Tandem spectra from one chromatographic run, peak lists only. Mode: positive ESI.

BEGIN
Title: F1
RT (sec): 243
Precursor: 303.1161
mz	abundance (%)
99.969	39
125.073	59
130.066	100
131.088	73
133.030	49
140.958	67
156.080	67
157.009	61
159.970	64
161.097	47
165.029	39
168.992	36
172.121	71
178.014	51
178.046	53
187.004	55
189.081	62
197.011	44
199.112	66
204.031	48
211.061	64
211.116	53
213.153	48
215.055	41
216.107	55
218.977	74
229.075	52
241.075	47
256.089	67
257.222	82
259.997	51
260.122	59
264.920	67
279.111	60
284.141	47
286.137	59
END

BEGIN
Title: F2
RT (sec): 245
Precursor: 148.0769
mz	abundance (%)
90.976	7
91.056	9
97.991	6
100.992	7
106.004	28
106.067	9
115.040	11
122.022	7
122.101	9
124.013	6
125.019	8
128.064	9
129.021	8
131.054	8
132.002	23
134.096	52
135.103	100
142.014	9
END

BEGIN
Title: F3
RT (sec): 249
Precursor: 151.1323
mz	abundance (%)
93.070	6
105.071	6
106.067	8
107.070	5
116.928	5
119.072	6
119.971	6
120.081	9
122.097	6
129.020	6
131.960	6
132.008	5
132.054	7
133.092	7
134.097	42
135.104	100
135.134	6
136.106	24
137.971	3
144.080	6
148.070	4
151.129	23
END

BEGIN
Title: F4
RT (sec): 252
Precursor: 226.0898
mz	abundance (%)
96.080	11
101.949	15
109.061	11
116.968	10
117.065	8
118.944	10
120.847	9
128.053	11
128.950	9
128.987	10
130.067	16
132.899	8
132.954	11
133.970	10
134.049	9
137.131	8
141.956	11
142.974	31
145.080	13
146.106	10
147.084	9
149.026	12
153.012	8
160.079	13
161.971	13
164.077	12
170.067	8
173.010	12
183.998	10
184.971	10
185.088	10
185.991	11
186.102	9
201.085	9
214.912	10
226.087	100
END

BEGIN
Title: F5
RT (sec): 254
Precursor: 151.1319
mz	abundance (%)
93.066	7
108.079	7
116.930	8
120.081	8
122.097	7
126.023	8
132.004	14
134.096	43
135.104	100
135.131	8
136.107	21
144.078	6
148.111	7
151.129	31
END

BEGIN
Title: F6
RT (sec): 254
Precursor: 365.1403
mz	abundance (%)
113.977	53
114.092	54
166.084	83
168.078	61
170.068	59
174.096	52
174.990	66
182.963	59
200.020	96
202.085	100
204.128	53
210.916	65
216.909	58
245.112	62
253.032	51
275.109	72
281.103	50
281.177	50
285.875	62
290.113	68
294.158	53
295.025	64
299.097	55
302.047	54
303.113	53
303.227	55
306.201	54
307.142	87
317.134	51
321.070	54
335.139	60
336.131	51
336.193	55
336.700	70
363.136	93
363.180	61
END

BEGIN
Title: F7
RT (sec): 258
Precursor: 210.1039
mz	abundance (%)
98.058	48
107.925	48
112.026	49
116.949	64
118.069	54
121.101	47
130.060	44
131.001	87
132.026	51
135.000	48
149.008	24
149.111	61
155.040	42
158.068	49
158.942	37
161.059	65
164.967	37
169.005	49
170.010	23
170.076	56
170.943	44
176.980	32
182.083	100
182.113	40
183.146	74
191.021	44
191.057	69
193.120	31
194.128	54
194.972	44
205.923	67
END

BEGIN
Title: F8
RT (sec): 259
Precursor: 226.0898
mz	abundance (%)
91.056	8
100.956	6
101.951	5
105.068	29
113.962	5
114.969	6
118.944	7
127.976	6
129.097	7
130.060	5
131.068	8
140.994	5
141.102	5
142.981	7
147.120	5
159.973	7
162.036	7
162.054	8
166.942	6
167.056	6
168.057	6
170.044	6
171.092	5
172.108	8
180.054	7
181.947	7
183.113	12
185.071	5
186.954	6
192.073	8
197.019	7
201.051	6
207.101	7
207.152	11
207.973	5
226.086	100
END

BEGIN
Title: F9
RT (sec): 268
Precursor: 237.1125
mz	abundance (%)
98.973	14
101.945	13
107.053	20
123.040	100
125.035	11
125.053	12
130.997	11
131.084	11
134.914	14
137.065	14
137.966	27
140.078	19
149.130	11
165.053	27
168.098	15
171.068	16
175.027	14
179.115	11
180.054	16
188.056	17
189.021	14
189.051	15
193.925	15
205.004	11
205.072	27
206.083	26
206.123	11
207.052	16
207.089	26
208.093	16
214.941	13
216.130	17
218.930	12
230.961	13
235.085	69
235.132	33
END

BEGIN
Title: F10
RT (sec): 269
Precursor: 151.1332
mz	abundance (%)
91.053	6
93.068	4
95.074	6
110.973	5
116.060	7
118.063	7
120.080	19
121.083	8
122.064	4
122.090	4
128.980	6
132.003	7
134.096	61
135.007	6
135.103	100
136.107	13
137.901	3
148.110	5
151.133	50
END

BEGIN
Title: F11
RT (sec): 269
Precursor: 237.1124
mz	abundance (%)
123.042	36
135.088	7
137.057	8
140.052	10
141.050	9
147.079	8
149.019	8
154.926	10
155.071	10
165.053	10
168.060	9
175.029	7
176.108	9
177.001	7
181.084	8
188.964	9
191.065	8
192.070	9
194.011	13
194.999	9
195.100	9
196.011	12
205.077	10
205.986	8
206.082	39
207.086	23
208.090	11
212.074	8
213.919	9
218.066	12
223.031	11
230.064	9
234.069	7
235.089	37
235.126	16
237.110	100
END

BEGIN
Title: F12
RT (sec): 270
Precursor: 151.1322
mz	abundance (%)
83.991	6
90.976	5
111.007	7
115.050	5
116.932	4
117.066	6
120.080	29
122.029	6
124.122	6
126.967	10
130.033	11
132.003	9
134.095	34
135.103	100
135.824	3
136.106	22
136.137	4
137.000	3
137.072	6
138.992	5
141.069	4
143.074	7
151.130	42
END

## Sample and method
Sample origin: Actinomyces meyeri
Mass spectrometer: maXis
Material: biofilm extract
Data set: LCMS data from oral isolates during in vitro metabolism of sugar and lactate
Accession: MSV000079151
